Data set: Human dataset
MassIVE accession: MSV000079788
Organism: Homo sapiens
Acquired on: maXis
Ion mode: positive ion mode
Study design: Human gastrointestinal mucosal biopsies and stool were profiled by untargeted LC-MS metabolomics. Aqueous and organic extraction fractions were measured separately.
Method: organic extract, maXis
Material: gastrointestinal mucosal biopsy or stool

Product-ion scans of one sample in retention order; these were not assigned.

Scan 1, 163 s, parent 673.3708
129.1023 | 999; 255.1174 | 701; 387.1976 | 579; 231.0969 | 435; 304.1652 | 368; 367.1890 | 355; 355.1724 | 345; 183.1477 | 336; 186.1266 | 326; 156.0083 | 306; 183.0642 | 306; 285.0210 | 303; 183.1155 | 288; 136.0755 | 283; 631.3416 | 278; 311.2109 | 273; 650.8386 | 273; 622.0305 | 268; 229.1557 | 261; 258.1147 | 261; 120.0788 | 256; 226.1228 | 253; 325.1591 | 249; 371.2052 | 249; 253.1169 | 246; 324.1966 | 246; 295.1494 | 244; 311.1832 | 241; 227.1023 | 236; 205.0938 | 229; 374.1707 | 226; 498.3069 | 224; 378.1786 | 221; 242.1841 | 216; 310.0888 | 209; 329.1559 | 209

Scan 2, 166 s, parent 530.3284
530.3270 | 999; 156.0107 | 699; 417.2440 | 471; 285.0222 | 339; 271.1784 | 255; 253.1629 | 214; 330.1582 | 176; 287.0163 | 170; 418.2455 | 170; 399.2424 | 153; 329.1598 | 141; 197.1291 | 138; 108.0432 | 133; 223.0630 | 116; 225.1274 | 114; 250.1148 | 113; 187.1410 | 107; 221.0608 | 107; 255.1099 | 105; 288.2053 | 100; 244.1366 | 96; 209.0822 | 92; 286.0136 | 89; 156.1116 | 88; 171.1109 | 88; 246.1751 | 87; 209.1232 | 86; 112.0842 | 85; 228.1745 | 83; 288.0236 | 83; 215.1363 | 79; 254.2176 | 78; 165.1113 | 76; 155.1195 | 75; 184.0739 | 73; 129.1035 | 72

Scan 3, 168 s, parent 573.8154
156.0108 | 999; 285.0182 | 512; 287.0159 | 462; 108.0458 | 232; 157.0150 | 201; 197.1270 | 185; 136.0751 | 155; 158.0076 | 144; 286.0211 | 144; 288.0230 | 135; 279.1230 | 131; 129.1003 | 115; 321.1303 | 105; 573.8165 | 97; 155.0837 | 92; 142.9994 | 84; 302.1452 | 82; 389.2084 | 82; 185.1636 | 76; 227.1039 | 74; 255.1307 | 70; 565.2878 | 69; 517.2788 | 67; 298.1763 | 62; 329.1597 | 62; 195.1087 | 61; 289.0135 | 61; 355.2018 | 59; 273.1252 | 58; 156.0372 | 58; 311.2000 | 56; 374.1723 | 56; 172.1131 | 56; 525.7408 | 56; 106.0580 | 55; 257.1444 | 54

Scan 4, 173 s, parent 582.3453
133.0856 | 999; 177.1122 | 383; 102.0668 | 258; 124.0811 | 253; 155.0962 | 204; 267.1569 | 174; 181.0861 | 169; 127.0842 | 150; 146.0942 | 148; 267.1179 | 134; 231.1333 | 122; 339.1728 | 122; 579.8200 | 118; 579.3999 | 101; 218.1452 | 98; 558.0167 | 93; 272.0657 | 91; 247.3055 | 84; 144.0790 | 83; 290.0857 | 83; 397.2002 | 83; 475.9821 | 80; 557.7836 | 79; 579.3152 | 79; 157.1362 | 77; 293.1694 | 76; 569.3126 | 76; 117.0902 | 75; 335.1516 | 75; 201.1139 | 74; 306.1602 | 74; 80.0463 | 71; 120.0821 | 70; 276.1531 | 70; 168.1067 | 69

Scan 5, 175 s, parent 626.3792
623.0366 | 999; 624.0383 | 333; 133.0863 | 182; 541.0106 | 79; 177.1135 | 71; 102.0679 | 69; 124.0810 | 67; 559.0241 | 63; 622.0348 | 61; 542.0117 | 59; 144.0770 | 45; 155.1009 | 44; 146.0950 | 43; 415.9768 | 40; 477.0017 | 36; 540.0049 | 34; 623.1426 | 32; 623.8398 | 30; 333.9537 | 28; 175.0963 | 26; 353.9558 | 25; 307.1528 | 24; 413.9755 | 24; 166.0906 | 23; 479.9944 | 23; 388.2046 | 23; 393.9712 | 23; 414.9811 | 23; 477.9914 | 23; 478.9944 | 22; 269.9383 | 21; 394.9833 | 21; 113.0594 | 20; 134.0891 | 19; 200.1300 | 19; 247.9286 | 19

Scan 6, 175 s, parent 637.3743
133.0857 | 999; 177.1123 | 759; 144.0779 | 698; 221.1403 | 463; 166.0911 | 365; 188.1066 | 346; 102.0663 | 287; 602.0284 | 281; 199.1302 | 207; 124.0822 | 203; 127.0404 | 179; 155.0978 | 153; 307.1503 | 153; 339.1857 | 153; 309.1649 | 148; 582.0244 | 145; 393.2110 | 142; 523.2728 | 138; 134.0908 | 132; 482.8843 | 128; 243.1176 | 125; 419.2305 | 123; 242.1087 | 122; 457.7162 | 119; 178.1182 | 116; 375.2060 | 115; 113.0626 | 112; 325.2358 | 111; 206.1216 | 109; 567.3001 | 109; 175.0991 | 108; 197.2413 | 106; 526.2908 | 105; 569.3150 | 105

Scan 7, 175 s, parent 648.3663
648.3655 | 999; 133.0862 | 302; 177.1130 | 188; 144.0779 | 125; 221.1390 | 88; 124.0813 | 85; 102.0677 | 81; 155.0999 | 74; 166.0882 | 68; 645.8583 | 62; 645.3555 | 57; 146.0942 | 52; 129.1004 | 49; 175.0974 | 47; 188.1008 | 46; 115.0806 | 36; 111.0716 | 30; 167.0851 | 29; 256.1248 | 27; 189.1082 | 25; 265.1624 | 25; 329.2008 | 25; 309.1851 | 24; 134.0923 | 23; 332.1767 | 23; 375.2047 | 23; 406.0972 | 21; 374.1915 | 21; 184.9977 | 21; 446.2691 | 21; 130.0713 | 20; 387.1972 | 20; 419.2196 | 20; 244.1248 | 20; 444.2465 | 19

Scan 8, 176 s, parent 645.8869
133.0869 | 999; 177.1142 | 692; 102.0681 | 496; 144.0767 | 371; 146.0939 | 197; 117.0911 | 183; 120.0826 | 174; 644.0104 | 147; 111.0736 | 145; 155.1017 | 129; 129.1013 | 126; 166.0916 | 119; 136.0784 | 111; 134.0888 | 109; 387.2049 | 109; 124.0800 | 103; 195.1232 | 100; 210.1162 | 100; 329.1991 | 100; 188.1070 | 98; 255.1208 | 95; 199.1252 | 92; 221.1391 | 92; 265.0768 | 91; 135.1047 | 89; 159.0795 | 89; 280.0768 | 86; 199.0932 | 75; 200.1384 | 75; 155.1255 | 74; 360.1049 | 74; 284.1390 | 72; 323.2064 | 72; 481.2635 | 71; 534.8365 | 71; 127.1345 | 67

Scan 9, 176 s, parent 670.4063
133.0868 | 999; 177.1129 | 433; 124.0817 | 296; 102.0677 | 223; 155.0973 | 167; 221.1405 | 162; 210.1142 | 136; 144.0762 | 124; 188.1023 | 124; 622.0327 | 118; 166.0901 | 112; 667.3671 | 107; 146.0939 | 89; 129.1038 | 85; 134.0917 | 74; 219.1230 | 74; 117.0887 | 73; 369.1889 | 73; 199.1250 | 68; 602.0666 | 68; 668.8629 | 68; 222.1470 | 65; 419.9896 | 65; 667.8959 | 63; 283.1890 | 62; 131.0679 | 61; 164.1146 | 59; 668.3777 | 58; 309.1558 | 57; 667.6554 | 57; 240.7864 | 57; 331.1667 | 56; 420.2480 | 56; 501.6624 | 56; 277.0841 | 55; 169.1030 | 54

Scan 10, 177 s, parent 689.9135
133.0874 | 999; 177.1132 | 582; 144.0763 | 344; 102.0687 | 317; 155.1009 | 306; 166.0892 | 248; 146.0945 | 220; 124.0824 | 172; 622.0278 | 157; 540.0120 | 146; 221.1423 | 142; 602.0302 | 137; 178.1166 | 129; 175.0944 | 128; 131.0682 | 113; 199.1264 | 104; 210.1161 | 102; 359.1033 | 100; 603.0223 | 99; 157.0955 | 97; 332.0951 | 91; 413.9822 | 87; 413.2182 | 82; 260.9958 | 81; 140.9945 | 80; 103.0711 | 77; 387.2025 | 75; 470.5673 | 73; 232.1304 | 71; 284.1432 | 71; 469.8346 | 71; 120.0819 | 70; 324.1827 | 70; 549.2706 | 70; 145.0792 | 69; 394.2124 | 69

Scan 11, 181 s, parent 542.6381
177.1116 | 999; 133.0854 | 550; 144.0776 | 403; 102.0657 | 375; 166.0876 | 344; 146.0943 | 319; 349.1784 | 281; 221.1360 | 235; 134.0880 | 231; 155.0961 | 214; 540.6201 | 213; 129.0994 | 209; 182.0605 | 172; 393.2039 | 172; 187.1024 | 157; 178.1188 | 152; 188.1000 | 150; 124.0778 | 148; 131.0674 | 147; 211.0575 | 142; 540.9531 | 140; 283.1726 | 138; 332.1767 | 138; 226.0417 | 135; 355.1029 | 135; 233.0751 | 131; 199.0962 | 118; 526.2824 | 117; 507.2741 | 114; 313.1161 | 112; 59.9360 | 111

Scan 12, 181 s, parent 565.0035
133.0849 | 999; 177.1114 | 740; 102.0664 | 570; 124.0803 | 368; 146.0943 | 247; 166.0888 | 209; 144.0752 | 158; 155.0982 | 158; 178.1134 | 101; 233.0700 | 101; 134.0887 | 99; 221.1361 | 98; 188.1014 | 94; 204.0714 | 87; 295.1485 | 86; 131.0662 | 85; 184.0714 | 82; 111.0711 | 81; 152.0553 | 80; 347.1686 | 79; 277.0967 | 78; 481.2550 | 75; 210.1148 | 73; 225.0415 | 70; 253.1403 | 70; 278.0945 | 66; 319.0814 | 66; 146.0577 | 65; 104.0510 | 64; 175.0947 | 63; 211.0630 | 62; 265.1607 | 60; 254.1484 | 59; 293.1346 | 58; 419.2206 | 58; 435.2137 | 58

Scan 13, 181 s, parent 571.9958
133.0850 | 999; 177.1115 | 961; 569.9678 | 440; 166.0897 | 384; 570.3031 | 383; 221.1343 | 328; 144.0753 | 315; 188.1031 | 276; 124.0776 | 268; 437.2325 | 266; 184.0714 | 257; 117.0887 | 226; 349.1850 | 224; 569.3080 | 220; 189.0403 | 206; 199.0925 | 206; 210.1130 | 202; 370.8227 | 199; 102.0665 | 184; 419.2269 | 178; 391.1889 | 146; 193.0960 | 144; 153.0511 | 143; 295.1467 | 142; 375.2023 | 142; 199.1191 | 140; 168.1075 | 138; 534.3111 | 138; 131.0672 | 133; 160.0432 | 127; 551.3004 | 125; 104.1049 | 124; 155.0960 | 124; 181.0818 | 122; 323.1404 | 120

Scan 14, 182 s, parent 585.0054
133.0848 | 999; 177.1090 | 972; 146.0906 | 655; 144.0747 | 585; 124.0799 | 577; 166.0889 | 509; 221.1364 | 360; 325.1577 | 350; 102.0666 | 241; 309.1935 | 238; 525.2917 | 206; 155.1030 | 204; 287.1390 | 192; 120.0783 | 188; 319.1115 | 186; 437.2310 | 183; 178.1205 | 177; 278.1077 | 176; 393.2052 | 170; 279.1562 | 167; 407.1268 | 165; 391.1865 | 163; 413.2096 | 163; 558.0161 | 163; 132.9286 | 161; 175.0842 | 158; 303.1026 | 158; 165.0763 | 154

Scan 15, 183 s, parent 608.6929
133.0850 | 999; 102.0663 | 619; 177.1095 | 507; 124.0805 | 444; 144.0738 | 392; 188.1004 | 246; 146.0948 | 244; 166.0875 | 233; 113.0580 | 170; 221.1358 | 136; 168.1057 | 135; 199.1232 | 130; 265.1658 | 122; 222.1476 | 120; 319.1126 | 119; 122.0607 | 118; 265.0992 | 107; 115.0757 | 105; 117.0889 | 104; 309.1669 | 95; 481.2738 | 95; 371.2170 | 92; 323.1787 | 90; 123.0488 | 87; 325.1566 | 86; 120.0779 | 84; 129.0516 | 82; 175.0931 | 81; 233.0651 | 80; 133.1070 | 79; 152.0557 | 78; 502.2920 | 75; 148.0558 | 72; 135.0980 | 70; 155.0989 | 69

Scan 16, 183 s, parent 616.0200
133.0850 | 999; 319.1150 | 891; 177.1098 | 774; 144.0783 | 708; 221.1352 | 677; 102.0659 | 575; 166.0857 | 362; 210.1173 | 333; 146.0937 | 312; 232.1305 | 298; 613.9862 | 289; 124.0793 | 283; 437.2326 | 277; 556.0618 | 273; 349.1789 | 258; 188.1003 | 244; 243.1133 | 241; 168.1053 | 239; 129.1013 | 233; 320.1162 | 227; 479.2543 | 196; 190.1170 | 194; 375.1979 | 187; 287.1434 | 185; 455.2590 | 171; 595.8360 | 166; 540.0091 | 164; 159.0395 | 160; 451.5006 | 160; 196.0816 | 158; 199.1288 | 158

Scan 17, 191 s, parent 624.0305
622.0283 | 999; 540.0047 | 122; 477.9875 | 50; 558.0144 | 41; 475.9919 | 36; 393.9680 | 33; 455.9848 | 23; 624.0310 | 20; 331.9521 | 19; 415.9713 | 19; 413.9749 | 18; 541.0070 | 16; 351.9589 | 14; 289.9419 | 12

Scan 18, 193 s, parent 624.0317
622.0279 | 999; 540.0043 | 116; 477.9866 | 51; 558.0137 | 42; 393.9690 | 33; 475.9917 | 30; 455.9857 | 26; 331.9526 | 23; 624.0314 | 21; 541.0062 | 18; 413.9747 | 17; 415.9711 | 17; 351.9582 | 13

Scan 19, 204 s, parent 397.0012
220.0254 | 999; 204.0301 | 858; 169.0615 | 280; 222.0260 | 238; 267.9953 | 206; 206.0286 | 191; 205.0350 | 164; 115.9597 | 155; 168.0547 | 120; 269.9880 | 103; 142.0509 | 98; 397.0010 | 94; 113.9774 | 80; 127.9930 | 80; 272.9837 | 77; 266.9222 | 76; 87.9953 | 74; 114.0909 | 74; 121.1056 | 74; 299.0880 | 73; 204.0685 | 70; 268.9297 | 69; 205.0820 | 68; 190.9778 | 67; 220.8923 | 67; 288.9247 | 67; 131.9679 | 66; 134.0655 | 66; 181.0776 | 66; 337.2031 | 66; 143.0677 | 65; 194.0541 | 65; 279.1280 | 65; 305.9680 | 65; 110.0268 | 64; 228.7755 | 64

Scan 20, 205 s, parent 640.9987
602.0187 | 999; 321.2012 | 229; 423.2339 | 220; 602.1382 | 208; 256.1538 | 200; 229.1514 | 195; 353.1328 | 195; 313.0458 | 186; 305.1653 | 174; 415.0138 | 174; 455.9852 | 174; 626.7634 | 169; 191.0739 | 166; 173.0922 | 164; 347.0852 | 162; 296.0670 | 159; 568.4503 | 159; 195.0343 | 157; 157.0560 | 154; 401.1211 | 154; 604.0356 | 154; 260.0850 | 152; 333.1157 | 152; 364.2418 | 152; 224.1569 | 150; 266.1498 | 150; 272.0386 | 150; 468.0518 | 150; 164.9550 | 147; 509.2496 | 147; 123.0426 | 145; 377.1154 | 145; 430.4411 | 145; 617.9812 | 145; 215.0931 | 142; 287.0896 | 142

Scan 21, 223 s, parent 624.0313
622.0283 | 999; 540.0044 | 110; 477.9876 | 52; 558.0139 | 40; 475.9906 | 30; 393.9697 | 30; 455.9848 | 29; 415.9699 | 21; 624.0314 | 21; 413.9747 | 17; 331.9518 | 17; 541.0078 | 16; 289.9423 | 14; 351.9586 | 12

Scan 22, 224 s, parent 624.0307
622.0282 | 999; 540.0046 | 123; 477.9880 | 57; 558.0145 | 45; 475.9911 | 36; 393.9685 | 33; 455.9864 | 25; 413.9752 | 24; 415.9707 | 22; 624.0302 | 20; 331.9531 | 17; 541.0084 | 16; 351.9597 | 16; 289.9414 | 13; 269.9360 | 11; 373.9608 | 10

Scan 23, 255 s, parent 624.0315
622.0292 | 999; 540.0049 | 119; 477.9880 | 56; 558.0154 | 39; 475.9922 | 30; 455.9871 | 29; 393.9693 | 28; 624.0323 | 26; 413.9763 | 22; 331.9529 | 20; 415.9714 | 19; 541.0076 | 14; 351.9578 | 10

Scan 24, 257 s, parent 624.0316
622.0285 | 999; 540.0045 | 129; 477.9879 | 43; 558.0145 | 41; 455.9847 | 32; 393.9702 | 29; 475.9930 | 25; 624.0317 | 24; 415.9706 | 22; 541.0073 | 18; 413.9761 | 16; 331.9526 | 15; 351.9598 | 13; 353.9548 | 11

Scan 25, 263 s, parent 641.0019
602.0189 | 999; 619.9594 | 209; 301.0334 | 177; 603.0151 | 166; 468.8004 | 156; 268.0210 | 141; 319.0212 | 141; 493.2999 | 139; 161.0973 | 137; 280.1635 | 130; 191.1041 | 128; 283.0121 | 128; 348.0039 | 128; 542.0029 | 128; 208.9831 | 126; 305.1691 | 126; 622.0315 | 126; 389.0590 | 124; 398.1409 | 124; 303.1270 | 122; 352.9423 | 122; 468.1507 | 122; 492.2321 | 122; 582.0237 | 122; 198.0356 | 120; 118.9800 | 117; 474.0355 | 117; 310.9847 | 115; 345.0893 | 115; 347.0741 | 115; 155.0100 | 113; 311.9424 | 113; 387.1324 | 113; 450.1602 | 113; 607.9125 | 113; 322.0818 | 111

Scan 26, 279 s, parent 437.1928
437.1915 | 999; 279.1646 | 89; 303.1189 | 82; 133.0776 | 68; 168.0119 | 63; 125.0017 | 63; 158.9649 | 61; 301.1747 | 56; 129.1017 | 54; 249.9907 | 54; 241.0892 | 52; 279.8640 | 51; 379.1096 | 49; 189.0077 | 48; 320.1048 | 48; 133.0616 | 48; 209.0783 | 47; 251.1234 | 47; 321.1334 | 47; 151.0682 | 46; 128.1054 | 45; 284.0730 | 45; 285.1425 | 45; 151.0095 | 45; 209.9640 | 45; 233.0372 | 45; 300.1200 | 45; 323.2242 | 44; 185.0470 | 43; 297.7898 | 42; 339.2124 | 42; 205.0192 | 41; 295.1749 | 41; 101.0598 | 40; 135.0893 | 40; 254.9303 | 40

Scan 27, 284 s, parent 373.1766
175.0139 | 999; 317.1168 | 324; 176.0167 | 193; 137.1013 | 142; 261.0537 | 125; 231.0827 | 112; 318.1164 | 111; 215.0958 | 102; 251.9305 | 94; 225.0315 | 92; 251.1928 | 90; 267.9456 | 82; 109.0967 | 81; 229.0370 | 81; 285.1002 | 80; 216.1029 | 79; 124.0899 | 78; 165.9367 | 77; 226.0954 | 77; 349.2921 | 77; 247.9288 | 75; 243.0473 | 74; 288.9821 | 74; 131.0537 | 73; 226.0327 | 73; 77.0407 | 70; 139.0056 | 70; 147.8073 | 70; 208.9702 | 70; 157.9815 | 68; 355.9489 | 68; 125.9926 | 67; 140.0810 | 65; 212.0835 | 65; 269.1285 | 65

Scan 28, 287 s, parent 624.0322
622.0292 | 999; 540.0050 | 134; 477.9880 | 47; 558.0145 | 41; 475.9925 | 37; 393.9687 | 36; 455.9855 | 35; 624.0316 | 24; 331.9534 | 24; 413.9745 | 21; 415.9715 | 20; 541.0082 | 15; 351.9590 | 14; 289.9420 | 12; 457.9823 | 10

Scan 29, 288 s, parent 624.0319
622.0284 | 999; 540.0046 | 130; 477.9876 | 61; 558.0148 | 40; 393.9686 | 39; 475.9921 | 30; 455.9865 | 27; 415.9710 | 25; 413.9756 | 22; 624.0317 | 20; 541.0061 | 18; 351.9594 | 17; 289.9421 | 16; 331.9535 | 15

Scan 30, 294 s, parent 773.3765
331.1296 | 999; 387.1920 | 669; 388.1952 | 170; 332.1327 | 166; 175.0145 | 122; 231.0779 | 50; 275.0670 | 43; 333.1337 | 35; 389.1953 | 23; 181.0248 | 17; 227.0453 | 16; 390.2070 | 14

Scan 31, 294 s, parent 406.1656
331.1292 | 999; 175.0149 | 938; 275.0671 | 252; 332.1324 | 210; 387.1911 | 159; 231.0767 | 155; 227.0469 | 126; 176.0188 | 64; 276.0704 | 62; 181.0240 | 52; 193.0240 | 39; 243.0769 | 35; 331.0315 | 34; 343.1708 | 34; 147.1156 | 32; 213.7542 | 32; 385.0076 | 30; 332.1708 | 28; 333.1347 | 28; 123.9505 | 26; 320.0658 | 26; 247.1177 | 25; 394.1449 | 25; 153.0143 | 23; 277.7499 | 23; 380.1864 | 23; 191.0161 | 23; 208.0674 | 23; 325.1381 | 23; 231.1224 | 22; 95.0898 | 22; 194.0584 | 22; 387.2614 | 22; 101.0558 | 21; 118.0818 | 21; 119.0819 | 21

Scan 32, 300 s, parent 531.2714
119.0849 | 999; 133.0638 | 163; 135.0788 | 100; 120.0882 | 90; 263.1256 | 83; 107.0843 | 34; 118.0850 | 31; 134.0667 | 30; 111.0426 | 25; 264.1284 | 19; 117.0685 | 18; 91.0519 | 17; 103.0529 | 16; 157.1004 | 15; 129.0538 | 15; 177.0874 | 13; 104.0600 | 13; 235.1464 | 12; 115.0532 | 12; 136.0818 | 12; 105.0694 | 11; 145.0998 | 10

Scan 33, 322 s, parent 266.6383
184.0720 | 999; 112.9899 | 938; 192.9574 | 743; 136.9290 | 644; 118.9193 | 521; 180.9583 | 516; 162.9460 | 471; 198.9630 | 440; 125.0009 | 405; 154.9421 | 365; 210.9659 | 331; 104.1058 | 294; 139.0320 | 291; 226.0137 | 265; 181.9634 | 237; 159.0502 | 227; 199.9733 | 227; 105.1150 | 211; 134.9578 | 201; 112.0159 | 185; 163.9558 | 182; 121.0247 | 175; 130.0273 | 175; 250.1293 | 173; 147.0809 | 168; 166.9432 | 168; 166.9627 | 168; 185.8918 | 168; 97.9705 | 163; 120.8455 | 159; 181.0252 | 159; 102.9228 | 156; 119.0820 | 156; 148.9624 | 156; 114.0072 | 154; 109.0304 | 151

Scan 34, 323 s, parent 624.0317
622.0286 | 999; 540.0037 | 129; 558.0150 | 54; 477.9873 | 50; 475.9908 | 35; 624.0313 | 30; 393.9695 | 30; 455.9854 | 26; 413.9762 | 22; 415.9719 | 22; 331.9528 | 19; 541.0081 | 16; 289.9417 | 14; 351.9589 | 11; 290.9284 | 10

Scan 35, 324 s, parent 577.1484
184.0737 | 999; 162.9441 | 961; 104.1054 | 779; 155.0075 | 664; 457.2279 | 664; 532.2618 | 645; 157.0436 | 579; 311.1914 | 569; 136.9294 | 540; 293.1862 | 507; 337.2678 | 483; 532.2990 | 454; 417.1620 | 449; 476.2424 | 445; 240.0973 | 430; 199.9733 | 397; 455.7531 | 392; 336.1886 | 378; 517.3064 | 373; 533.2675 | 368; 192.9536 | 354; 101.0219 | 349; 112.0166 | 349; 184.1100 | 339; 167.0556 | 335; 309.0251 | 330; 363.0897 | 325; 315.2707 | 320; 342.0821 | 320; 429.1730 | 320; 290.0782 | 315; 203.0405 | 311; 267.1396 | 311; 323.2138 | 311; 259.3004 | 306; 276.1478 | 306

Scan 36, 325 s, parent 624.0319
622.0283 | 999; 540.0044 | 138; 558.0147 | 53; 477.9880 | 52; 393.9695 | 38; 475.9926 | 34; 455.9861 | 31; 415.9721 | 27; 413.9759 | 26; 331.9524 | 25; 624.0320 | 24; 351.9586 | 17; 541.0073 | 16; 289.9422 | 13; 457.9828 | 11; 353.9544 | 10

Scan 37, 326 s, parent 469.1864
469.1863 | 999; 184.0750 | 98; 281.0294 | 52; 241.9791 | 51; 329.0218 | 50; 218.0654 | 48; 264.0464 | 48; 138.0652 | 47; 368.2630 | 44; 313.2128 | 43; 338.0500 | 43; 252.0317 | 42; 171.0540 | 41; 294.9396 | 40; 123.0934 | 39; 292.9800 | 39; 426.0359 | 39; 105.0674 | 39; 116.9829 | 39; 266.8185 | 39; 313.2641 | 39; 211.0602 | 38; 279.0602 | 38; 50.9557 | 37; 110.0663 | 37; 338.0975 | 37; 340.1098 | 37; 228.9831 | 36; 364.9670 | 36; 133.0589 | 36; 146.9797 | 36; 417.1509 | 36; 220.9515 | 35; 135.0733 | 34; 208.8396 | 34; 258.1078 | 34

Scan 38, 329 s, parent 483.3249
184.0732 | 999; 104.1062 | 145; 124.9989 | 62; 185.0755 | 62; 299.2567 | 48; 483.3261 | 39; 464.3124 | 32; 258.1093 | 32; 166.0614 | 29; 105.1092 | 13; 300.2598 | 13; 186.0772 | 13; 465.3160 | 12

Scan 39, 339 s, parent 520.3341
184.0717 | 999; 104.1055 | 187; 520.3331 | 180; 124.9979 | 68; 185.0741 | 63; 502.3221 | 45; 337.2696 | 31; 258.1071 | 23; 166.0600 | 23; 503.3271 | 13; 186.0759 | 11

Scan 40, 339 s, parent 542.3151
483.2422 | 999; 104.1050 | 381; 484.2458 | 298; 146.9790 | 222; 542.3148 | 174; 184.0708 | 171; 337.2684 | 146; 502.3242 | 49; 439.2174 | 45; 485.2493 | 42; 338.2751 | 41; 473.1888 | 35; 503.3267 | 33; 124.9975 | 32; 474.1918 | 30; 176.9893 | 27; 240.0954 | 26; 192.9557 | 21; 510.2721 | 21; 502.2589 | 19; 105.1065 | 18; 123.1145 | 18; 359.2507 | 17; 483.3538 | 16; 499.2072 | 16; 337.2062 | 16; 162.9424 | 16; 319.1887 | 15; 212.0506 | 14; 509.7644 | 14; 164.9876 | 13; 504.3309 | 13; 93.0699 | 13; 166.0602 | 12; 236.9812 | 11; 444.2540 | 11
